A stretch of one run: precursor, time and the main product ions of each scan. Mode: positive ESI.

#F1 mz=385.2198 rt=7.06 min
161.1315 / 21, 183.1505 / 17, 217.1237 / 27, 227.1264 / 20, 232.1478 / 21, 257.2409 / 20, 261.1852 / 18, 283.1643 / 19, 283.2227 / 19, 288.1687 / 24, 305.2409 / 20, 307.2610 / 21, 309.2042 / 51, 309.2667 / 19, 310.2083 / 31, 313.1777 / 36, 317.2039 / 31, 353.1810 / 21, 367.2286 / 100, 368.2222 / 23, 374.2360 / 21, 383.2219 / 77

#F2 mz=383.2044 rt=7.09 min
113.0972 / 47, 133.1016 / 36, 149.1265 / 39, 158.1091 / 51, 171.1187 / 43, 179.1487 / 43, 187.1556 / 49, 192.0994 / 40, 215.1736 / 40, 217.1173 / 44, 227.0453 / 46, 232.1840 / 45, 238.1720 / 44, 259.2075 / 37, 261.1467 / 37, 267.1808 / 42, 297.1862 / 37, 313.1777 / 39, 317.2104 / 46, 363.2489 / 39, 367.2285 / 100, 381.3337 / 39

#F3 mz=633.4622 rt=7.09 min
129.0699 / 6, 133.0987 / 14, 143.0839 / 11, 146.0992 / 7, 169.1025 / 6, 175.1147 / 7, 187.1519 / 9, 188.1234 / 6, 201.1687 / 11, 213.1640 / 9, 234.1411 / 6, 262.1605 / 8, 305.2481 / 8, 309.2068 / 31, 315.1928 / 10, 345.2393 / 100, 346.2447 / 37, 347.2491 / 9, 361.3190 / 7, 407.2061 / 7, 525.4083 / 9, 541.4044 / 15

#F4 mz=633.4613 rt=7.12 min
105.0731 / 8, 155.0834 / 6, 157.1028 / 9, 169.0984 / 8, 183.1183 / 8, 261.1562 / 6, 265.1923 / 7, 286.3091 / 8, 305.2477 / 7, 309.2050 / 43, 310.2087 / 7, 315.1899 / 7, 327.2274 / 7, 345.2399 / 100, 345.3224 / 7, 346.2424 / 29, 347.2488 / 8, 383.2971 / 6, 541.4011 / 13, 559.4257 / 7, 587.4362 / 11, 588.4479 / 6

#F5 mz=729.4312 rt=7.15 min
298.1920 / 5, 299.1684 / 4, 345.2484 / 10, 367.2284 / 5, 369.2408 / 33, 370.2479 / 15, 383.2204 / 100, 384.2224 / 34, 385.2334 / 20, 389.1984 / 5, 407.2120 / 6, 408.2193 / 5, 409.1772 / 4, 727.4531 / 6

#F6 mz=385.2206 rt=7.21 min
181.0846 / 6, 257.1510 / 12, 258.1586 / 8, 297.1816 / 7, 298.1907 / 11, 327.1944 / 6, 339.1934 / 100, 340.1956 / 21, 367.2254 / 13, 368.2274 / 7

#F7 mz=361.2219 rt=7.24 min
173.0930 / 9, 194.1276 / 5, 223.1305 / 15, 233.1501 / 10, 234.1576 / 9, 235.1310 / 81, 236.1348 / 11, 273.1820 / 5, 274.1907 / 100, 275.1611 / 8, 275.1947 / 16, 306.1814 / 11, 315.1940 / 25, 316.1966 / 6, 343.2252 / 17, 344.2294 / 6

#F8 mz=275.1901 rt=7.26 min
91.0616 / 26, 95.0875 / 55, 105.0679 / 26, 119.0827 / 56, 125.0956 / 29, 131.0855 / 69, 133.1013 / 63, 135.1169 / 27, 145.0999 / 59, 161.1342 / 49, 185.1352 / 96, 187.1486 / 26, 188.8586 / 25, 189.1667 / 39, 197.1304 / 40, 203.1452 / 100, 210.0868 / 25, 215.1360 / 27, 229.1903 / 43, 239.1781 / 41, 239.2177 / 27, 257.1906 / 59

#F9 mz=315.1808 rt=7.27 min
105.0671 / 33, 153.0529 / 34, 159.1245 / 37, 161.1317 / 34, 171.1140 / 33, 173.1244 / 36, 187.1422 / 39, 191.1410 / 34, 197.1349 / 38, 203.1526 / 35, 214.1388 / 43, 244.1401 / 45, 245.1455 / 43, 255.2182 / 33, 257.1870 / 37, 260.1668 / 43, 271.1866 / 39, 271.2152 / 40, 276.1637 / 41, 287.1586 / 34, 313.1693 / 56, 313.2126 / 100

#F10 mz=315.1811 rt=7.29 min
107.0839 / 52, 109.1034 / 53, 123.1178 / 52, 141.0723 / 64, 151.1481 / 54, 153.0552 / 66, 155.1036 / 75, 157.1005 / 58, 169.0788 / 69, 169.0969 / 48, 171.1163 / 55, 201.1487 / 100, 205.1913 / 63, 215.9363 / 70, 219.1357 / 71, 230.1235 / 66, 251.1014 / 52, 259.1723 / 54, 279.1545 / 59, 280.1729 / 58, 313.1881 / 89, 313.2086 / 80

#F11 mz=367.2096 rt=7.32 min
105.0690 / 53, 109.0618 / 51, 109.0805 / 69, 133.0991 / 57, 144.0330 / 55, 157.0998 / 54, 161.0986 / 64, 205.8161 / 57, 240.1233 / 58, 251.1803 / 57, 252.1432 / 53, 261.1530 / 56, 272.1530 / 100, 278.1789 / 53, 287.1515 / 53, 305.0532 / 55, 312.1854 / 53, 326.2188 / 53, 329.1671 / 61, 362.2559 / 53, 364.2728 / 77, 365.2697 / 54

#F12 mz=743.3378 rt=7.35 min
177.0876 / 4, 178.0963 / 7, 213.1237 / 5, 218.1283 / 6, 235.1313 / 5, 259.1316 / 23, 275.1622 / 24, 276.1682 / 8, 299.1599 / 6, 343.2260 / 5, 361.2353 / 48, 362.2376 / 10, 367.2262 / 10, 383.2151 / 6, 385.2353 / 100, 386.2371 / 18, 405.1221 / 15, 406.1255 / 6, 407.2164 / 8

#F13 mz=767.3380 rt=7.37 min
218.1257 / 7, 219.0983 / 22, 247.1278 / 5, 259.1298 / 20, 260.1292 / 7, 367.2261 / 5, 385.2346 / 100, 386.2374 / 25, 387.2478 / 8, 405.1207 / 43, 405.2590 / 7, 406.1238 / 11, 407.2155 / 21, 408.2142 / 5

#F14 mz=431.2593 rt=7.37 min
119.0858 / 40, 130.0789 / 23, 161.0934 / 24, 169.0993 / 22, 236.1367 / 23, 261.1502 / 31, 279.1600 / 43, 313.1880 / 31, 329.2448 / 24, 331.1882 / 52, 333.2036 / 27, 339.1970 / 29, 341.1969 / 35, 361.2373 / 30, 373.2304 / 81, 383.2165 / 52, 399.2494 / 100, 411.2543 / 26, 413.2586 / 88, 416.2568 / 23, 429.1954 / 32, 429.2608 / 72

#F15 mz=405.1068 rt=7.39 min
117.0702 / 43, 121.0659 / 41, 121.0988 / 42, 135.0811 / 38, 149.1288 / 42, 159.1015 / 44, 203.0018 / 41, 207.1360 / 42, 211.1038 / 100, 287.1780 / 48, 298.2177 / 42, 310.2014 / 42, 327.2435 / 46, 329.2013 / 59, 344.2591 / 38, 361.1826 / 57, 363.2736 / 38, 385.1555 / 52, 386.2694 / 38, 389.2007 / 49, 389.2635 / 62, 403.2436 / 40

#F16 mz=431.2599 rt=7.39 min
150.0646 / 28, 194.0876 / 27, 199.0486 / 20, 209.1336 / 18, 226.9581 / 18, 262.1481 / 23, 279.1529 / 39, 307.1873 / 20, 354.2097 / 23, 358.2363 / 20, 361.2334 / 22, 371.0989 / 19, 373.2315 / 27, 373.2966 / 18, 383.2185 / 24, 384.2187 / 26, 399.2475 / 100, 413.2643 / 91, 414.2717 / 38, 429.1840 / 21, 429.2574 / 37, 429.3294 / 19

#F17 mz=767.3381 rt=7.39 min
178.0983 / 4, 219.0986 / 40, 220.1020 / 5, 259.1297 / 26, 260.1317 / 6, 367.2222 / 4, 385.2347 / 100, 386.2384 / 21, 387.2424 / 7, 391.2431 / 4, 405.1212 / 40, 406.1230 / 12, 407.2180 / 17, 763.6230 / 4

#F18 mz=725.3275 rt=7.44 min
233.1151 / 4, 343.2241 / 100, 344.2273 / 22, 361.2337 / 18, 385.2330 / 7, 391.2437 / 14, 405.1220 / 7

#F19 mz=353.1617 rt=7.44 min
117.0680 / 13, 130.0774 / 13, 147.1207 / 11, 159.0788 / 11, 171.0067 / 28, 189.0172 / 54, 190.0249 / 13, 198.1090 / 12, 199.1580 / 12, 205.2194 / 12, 229.2092 / 14, 235.1619 / 19, 271.0936 / 100, 272.0967 / 22, 278.1673 / 12, 305.2464 / 12, 325.3319 / 13, 333.1052 / 11, 335.8605 / 11, 345.6841 / 12, 351.2336 / 13, 351.2939 / 14

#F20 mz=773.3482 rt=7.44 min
343.2224 / 6, 344.2252 / 4, 387.2526 / 16, 388.2496 / 5, 391.2453 / 100, 392.2464 / 39, 393.2481 / 9, 395.2609 / 7, 405.1187 / 4, 434.2842 / 5, 771.4784 / 5

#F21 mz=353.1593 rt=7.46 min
189.0152 / 42, 190.0194 / 6, 271.0945 / 100, 272.0995 / 9, 305.2441 / 8

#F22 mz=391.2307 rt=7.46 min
149.0236 / 4, 189.0136 / 7, 328.2272 / 5, 353.1729 / 100, 354.1775 / 8, 388.2569 / 4, 389.2589 / 10

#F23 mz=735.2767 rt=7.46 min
189.0155 / 17, 271.0926 / 21, 343.2255 / 7, 353.1720 / 100, 354.1745 / 26, 355.1762 / 5, 371.2512 / 8, 405.1208 / 31, 405.2581 / 11, 406.1243 / 8, 407.2193 / 4

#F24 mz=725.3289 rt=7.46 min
343.2237 / 100, 344.2269 / 31, 361.2343 / 7, 383.1374 / 6, 385.2355 / 14, 391.2442 / 4, 395.2566 / 12, 396.2584 / 4

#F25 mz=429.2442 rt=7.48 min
149.0538 / 9, 189.0174 / 23, 226.9525 / 13, 255.1768 / 9, 273.0255 / 12, 283.2107 / 9, 299.1612 / 11, 331.1909 / 53, 332.1909 / 9, 333.2014 / 14, 345.2450 / 13, 353.1719 / 100, 354.1840 / 14, 354.2206 / 11, 361.2355 / 25, 363.2468 / 10, 367.2228 / 9, 369.2375 / 13, 383.2168 / 23, 386.1520 / 12, 413.2661 / 30, 427.2459 / 11

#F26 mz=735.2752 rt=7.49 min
171.0016 / 6, 189.0175 / 13, 271.0914 / 24, 315.1905 / 5, 316.1976 / 5, 344.2333 / 5, 345.2411 / 10, 353.1730 / 100, 354.1749 / 41, 355.1800 / 7, 356.1731 / 5, 371.2554 / 11, 372.2591 / 5, 385.2309 / 6, 401.2668 / 5, 405.1236 / 25, 405.2633 / 30, 406.1236 / 14, 406.2695 / 5, 407.2276 / 6, 407.2653 / 8, 474.3791 / 9

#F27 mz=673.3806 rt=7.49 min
189.0129 / 5, 343.2252 / 100, 344.2277 / 25, 345.2375 / 6, 347.2559 / 8, 353.1723 / 14

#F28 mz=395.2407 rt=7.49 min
189.0137 / 10, 271.0942 / 11, 353.1727 / 100, 354.1775 / 26, 355.1790 / 7, 393.2152 / 5

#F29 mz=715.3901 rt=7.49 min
178.0968 / 4, 179.0685 / 12, 189.0164 / 18, 190.0208 / 6, 219.1002 / 6, 258.1560 / 5, 271.0934 / 39, 272.0966 / 7, 353.1730 / 100, 354.1752 / 22, 371.2504 / 4, 383.2723 / 5, 385.1535 / 5, 385.2380 / 51, 386.2379 / 19, 387.2491 / 28, 388.2460 / 9, 394.2074 / 5

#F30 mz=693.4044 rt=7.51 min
189.0155 / 17, 249.1453 / 6, 271.0945 / 20, 272.0957 / 5, 353.1738 / 100, 354.1769 / 22, 355.1801 / 5, 361.2346 / 9, 362.2355 / 4, 363.2523 / 80, 364.2552 / 21, 367.2233 / 5

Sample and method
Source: Cyanobacteria
Instrument: maXis
Preparation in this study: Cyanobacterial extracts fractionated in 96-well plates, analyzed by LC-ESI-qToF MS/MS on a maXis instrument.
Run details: method: LC-ESI-qToF MS/MS, maXis
Dataset: Cyanobacteria
